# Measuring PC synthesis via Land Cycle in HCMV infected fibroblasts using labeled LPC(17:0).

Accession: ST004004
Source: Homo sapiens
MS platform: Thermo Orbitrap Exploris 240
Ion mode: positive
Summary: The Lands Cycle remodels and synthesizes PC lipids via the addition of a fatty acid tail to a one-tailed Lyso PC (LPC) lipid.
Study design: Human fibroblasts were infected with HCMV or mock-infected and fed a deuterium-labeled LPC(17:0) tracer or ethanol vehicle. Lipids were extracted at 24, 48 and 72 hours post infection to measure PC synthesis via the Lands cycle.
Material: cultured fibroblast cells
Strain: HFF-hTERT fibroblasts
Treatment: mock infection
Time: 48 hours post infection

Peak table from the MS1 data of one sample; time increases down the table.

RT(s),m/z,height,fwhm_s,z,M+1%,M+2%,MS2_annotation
435,722.559,1.3e6,11,-,-,-,
436,741.587,8.0e6,8,1,44,9,C40H83N2O6P [M+Na]+
436,790.558,4.8e6,16,1,50,11,
436,832.584,2.4e6,10,1,69,17,C48H82NO8P [M+H]+
436,812.540,1.8e6,14,1,50,-,
436,532.508,7.7e5,4,-,-,-,
438,753.587,1.4e6,8,1,55,-,
438,690.543,6.7e5,8,1,34,-,
439,731.605,1.6e7,9,1,46,12,
439,642.566,1.5e7,7,1,43,-,
439,730.537,1.2e7,7,1,47,-,C40H77NO8P+
439,808.584,1.1e7,14,-,-,-,
439,369.300,4.5e6,7,1,26,-,C22H41O4+
439,628.551,3.0e6,7,-,-,-,
439,752.519,2.8e6,6,1,53,-,C40H76NNaO8P+
439,800.519,1.7e6,5,1,40,-,C44H76NNaO8P+
439,836.538,1.0e6,14,-,-,-,
439,792.552,9.8e5,6,-,-,-,
439,640.551,8.4e5,7,1,44,-,
439,585.483,7.0e5,7,1,35,-,
439,774.501,6.7e5,9,1,45,-,
440,558.472,2.8e7,6,1,37,7,
440,397.331,1.3e7,6,1,26,4,C24H45O4+
440,563.428,7.0e6,6,1,32,6,
440,778.537,5.1e6,5,1,53,-,
440,600.519,2.3e6,7,1,29,-,
440,579.402,1.5e6,6,1,37,-,
441,809.587,5.9e6,13,1,25,-,
441,644.573,1.4e6,8,1,20,-,
441,629.554,1.1e6,7,-,-,-,
441,679.598,7.4e5,7,1,52,-,
442,746.569,1.4e8,12,1,48,12,
442,751.600,4.5e7,12,1,44,11,
442,754.537,1.3e7,5,1,52,12,
442,748.527,6.0e6,5,1,43,9,
442,776.519,3.4e6,5,1,33,-,
442,813.615,1.8e6,15,1,53,-,
442,770.508,1.4e6,6,1,46,-,
442,798.501,6.5e5,6,1,51,-,
443,736.527,1.4e6,6,1,54,-,
443,692.558,8.6e5,10,-,-,-,
443,264.268,8.6e5,5,-,-,-,
443,625.624,7.2e5,3,1,41,-,
444,520.509,2.9e7,5,1,37,7,C34H66NO2+
444,784.584,2.0e7,17,1,52,14,
444,538.519,1.0e7,4,1,33,9,
444,560.501,4.8e6,5,1,35,-,
444,639.639,2.8e6,3,1,46,-,
444,502.498,2.1e6,4,1,28,-,
444,564.515,1.7e6,4,1,36,-,
444,794.625,1.0e6,9,1,67,-,
444,665.635,9.3e5,3,1,50,-,
444,724.527,1.1e7,6,1,43,11,C41H75NO7P+
444,746.509,3.0e6,5,1,48,-,C41H74NNaO7P+
445,825.615,6.3e6,9,1,44,14,
445,820.584,4.1e6,9,1,54,15,
445,717.562,8.9e5,13,-,-,-,
445,1132.770,8.3e5,4,1,58,27,
445,722.526,8.3e5,5,1,42,-,
445,757.621,8.0e5,9,-,-,-,
445,700.527,6.7e5,6,1,33,-,
446,772.584,1.4e8,10,1,52,14,
446,663.453,1.7e7,5,1,49,12,
446,764.573,6.5e6,5,1,50,-,
446,794.566,6.3e6,12,1,55,-,
446,762.623,4.9e6,6,1,57,17,
446,742.538,2.4e6,5,1,40,-,
446,750.557,2.4e6,6,1,58,-,
446,762.501,9.7e5,6,1,48,-,
446,685.435,8.2e5,5,-,-,-,
446,810.539,6.7e5,12,-,-,-,
447,718.537,2.3e7,6,1,45,7,C39H77NO8P+
447,740.519,5.1e6,6,1,44,7,
447,723.569,5.0e6,6,1,39,-,
447,680.479,3.2e6,6,1,59,12,
447,577.519,1.4e6,5,1,49,-,
447,802.534,6.6e5,5,1,75,-,
448,734.569,3.2e7,10,1,48,12,
448,774.542,3.5e6,6,1,44,-,C45H77NO7P+
448,721.644,1.6e6,6,1,51,-,
448,777.615,3.6e7,13,1,47,12,
448,801.615,2.3e7,10,1,50,13,
448,796.584,1.9e7,10,1,52,14,C45H83NO8P+
448,739.600,6.2e6,10,1,41,13,
448,775.593,3.2e6,10,1,13,-,
448,1287.828,1.2e6,4,1,61,-,
448,721.557,9.1e5,4,-,-,-,
448,712.527,8.5e5,5,-,-,-,
448,862.553,6.2e5,12,1,68,-,
449,718.574,3.8e6,13,1,56,11,
449,565.566,2.3e6,5,1,34,-,
449,1265.846,2.1e6,4,1,73,26,
449,713.531,6.5e5,4,-,-,-,
450,733.621,1.8e7,7,1,47,10,C41H85N2O6P [M+H]+
450,750.542,9.4e6,6,1,54,11,C43H77NO7P+
450,772.525,2.5e6,5,1,47,-,C43H76NNaO7P+
450,716.558,2.2e6,12,-,-,-,C40H78NO7P [M+H]+
450,755.603,1.8e6,7,1,49,-,
450,688.527,1.6e6,5,1,50,-,
450,1359.849,1.2e6,5,1,66,-,
